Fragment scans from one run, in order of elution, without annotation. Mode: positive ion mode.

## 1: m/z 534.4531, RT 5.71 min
50-100% | 534.4572
15-50% | 88.1121	363.1589
0-15% | 59.0634	105.0019	256.3093	419.2195	419.2468	447.3747	457.2973	476.2884	516.5070	517.3349	517.4200

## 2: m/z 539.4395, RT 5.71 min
50-100% | 59.0625	88.1137	481.4480
15-50% | 149.1092	261.1098	312.3818	452.4243	521.5232	521.5494
0-15% | 71.0552	223.0606	234.1115	261.0986	261.1219	452.4492	522.5084

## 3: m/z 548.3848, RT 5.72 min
50-100% | 472.4144	475.3006
15-50% | 363.1718	419.2291	490.4253
0-15% | 185.1531	251.0441	270.3186	282.3151	307.1071	324.3258	419.2510	489.2446	492.3081	492.3312	506.3678	531.3762	531.4139	548.3911

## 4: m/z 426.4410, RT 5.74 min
50-100% | 370.3674	426.4396
15-50% | 59.0629	282.3147	409.3979
0-15% | 67.0540	83.0488	84.0887	85.0987	123.1159	281.1426	281.2196	288.9251	308.3301	310.3448	324.3630	326.3417	338.3364	352.3518	366.3756	368.3702	368.3869	368.4104	370.4061	391.3555	408.3722	408.3893	408.4170	409.3697	409.4198

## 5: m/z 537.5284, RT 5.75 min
50-100% | 537.5363
0-15% | 59.0618	59.0681	282.0510	297.2155	476.5289	479.2472	479.4434	519.5125	519.5305

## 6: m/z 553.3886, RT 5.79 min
50-100% | 553.3908
0-15% | 59.0623	263.2027	311.2649	312.1790	313.1771	313.1925	477.2115	477.2454	495.4945	497.2764	536.5063	551.6304

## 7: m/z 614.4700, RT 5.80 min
50-100% | 614.4641
0-15% | 88.1136	89.0612	266.9945	281.0067	304.2043	309.3313	333.3225	335.1223	336.1255	354.4103	355.2824	415.2665	579.3658	579.3976	596.5305	597.5513

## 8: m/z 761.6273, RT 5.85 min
50-100% | 703.5737
15-50% | 184.0725
0-15% | 685.5698

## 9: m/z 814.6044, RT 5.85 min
50-100% | 756.5504
0-15% | 184.0713	627.5294	628.5364	629.5346	672.4988	673.5096	754.1529

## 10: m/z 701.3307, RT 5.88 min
50-100% | 575.5020
15-50% | 184.0719
0-15% | 298.3412	299.3551	319.2594	539.5195	603.5334

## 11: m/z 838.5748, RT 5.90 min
50-100% | 653.5460	697.5190
0-15% | 184.0720	651.5343	652.5376	780.5511

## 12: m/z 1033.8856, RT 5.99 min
50-100% | 706.5396
15-50% | 1033.8973
0-15% | 184.0715	604.5258	707.5360

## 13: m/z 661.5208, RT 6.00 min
50-100% | 520.5098
15-50% | 264.2665	502.4987
0-15% | 280.2711	600.4651	618.4697	643.5031	643.5282	643.5499

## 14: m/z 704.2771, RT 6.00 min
50-100% | 184.0733
15-50% | 185.0763
0-15% | 86.0974	124.9994	686.5665	702.3322

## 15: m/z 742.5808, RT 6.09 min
50-100% | 724.5731	742.5722
15-50% | 262.2510	544.5070	562.5171	601.5103
0-15% | 184.0705	250.2507	280.2609	300.2844	532.5103	546.5251	580.5315	599.5078	600.4996	627.5372

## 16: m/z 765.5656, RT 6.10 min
50-100% | 624.5052
15-50% | 707.5447
0-15% | 184.0727	337.2758	338.2748	339.2864	340.2937	580.5264	623.5046	706.5380

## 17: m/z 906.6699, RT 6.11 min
50-100% | 629.5503
15-50% | 889.5768
0-15% | 184.0733	732.5514	806.5654

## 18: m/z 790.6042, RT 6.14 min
50-100% | 732.5533
15-50% | 605.5411
0-15% | 184.0729	369.3524	404.3885	603.5344	604.5349	649.5185

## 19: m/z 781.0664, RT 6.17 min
50-100% | 732.5515	733.5577	754.5341	755.5421
15-50% | 184.0727	591.5274	597.4898	695.4517	769.4762
0-15% | 146.9817	185.0742	478.3225	517.3066	534.5129	550.3246	571.4711	572.4815	575.4856	592.5265	597.4706	598.4875	624.5145	645.4747	645.5034	646.4687	646.4984	651.5244	652.9400	696.4508	721.4507	721.4924	722.4897	732.5089	754.4874	755.5773	756.5384

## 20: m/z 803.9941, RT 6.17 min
50-100% | 184.0710	413.2615	618.5450	618.5744	621.4737	745.4731
15-50% | 604.5376	662.5262	782.5644	783.5733	784.5416
0-15% | 146.9754	298.3447	414.2653	599.5107	604.5172	617.5256	619.5405	717.6064	718.5747	741.5570	745.5443	783.6247

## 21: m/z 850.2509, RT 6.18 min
50-100% | 850.2510
15-50% | 355.0722	371.1017
0-15% | 184.0723	221.0856	223.0657	266.9874	267.0015	281.0493	297.0783	341.0200	389.1102	415.0387	429.0872	445.1196	503.0980	503.1192	519.1399	577.1275	577.5084	590.5684	623.4891	623.5139	651.5145	651.5347	665.5168	665.5444	732.5446	733.5588	763.4459	763.5083	792.5388	792.5730	792.6510	806.5586	815.2147

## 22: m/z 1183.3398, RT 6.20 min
50-100% | 780.5571	805.5361	806.5720	828.5180	828.5628	829.5449
15-50% | 645.4858	732.5479	754.5434	754.5642	755.5341	770.4512	781.5656	804.5170	804.5563	804.6052	806.5443	807.5867	830.5483
0-15% | 184.0661	717.5667	754.5100	782.5721	805.5864	830.5666	1001.5491

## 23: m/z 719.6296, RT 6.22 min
50-100% | 184.0731
15-50% | 185.0759
0-15% | 124.9997	186.0773	701.5842	717.2933

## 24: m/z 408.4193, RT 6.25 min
50-100% | 408.4189
15-50% | 149.0233
0-15% | 57.0748	71.0882	83.0506	83.0747	100.0772	113.1314	121.0317	167.0318	261.1528	279.1599	282.3170	308.3325	326.3384	350.3775	391.2855

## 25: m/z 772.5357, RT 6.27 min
50-100% | 772.5412
15-50% | 339.2898
0-15% | 265.2501	290.2821	336.2896	383.2538	385.2748	388.2619	434.2647	506.2908	508.2745	508.2984	587.5402	623.5059	629.5469	631.5104	754.5281	754.5650	758.5872	770.0768

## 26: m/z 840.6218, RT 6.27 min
50-100% | 699.5353	782.5707
0-15% | 184.0732	563.5408	581.5525	655.5636	760.6332

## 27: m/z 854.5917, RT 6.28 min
50-100% | 671.4998	795.4905
0-15% | 146.9829	184.0731	612.5906	649.5267	699.5372	739.6291	782.5881	851.8490

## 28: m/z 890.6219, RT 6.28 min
50-100% | 832.5857
15-50% | 613.5564	890.6285
0-15% | 184.0718	630.5613	705.5819	759.5677	873.5841

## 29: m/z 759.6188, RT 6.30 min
50-100% | 184.0724
15-50% | 185.0752
0-15% | 86.0971	124.9994	497.3456	757.1475

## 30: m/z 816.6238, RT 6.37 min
50-100% | 758.5708
15-50% | 631.5622	675.5352
0-15% | 184.0733	389.3038	629.5514	630.5493

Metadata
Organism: Mus musculus
Run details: treatment: high-fat diet, diet reversed to control; strain: C57BL/6; material: sciatic nerve; time: 24 weeks of age
Project: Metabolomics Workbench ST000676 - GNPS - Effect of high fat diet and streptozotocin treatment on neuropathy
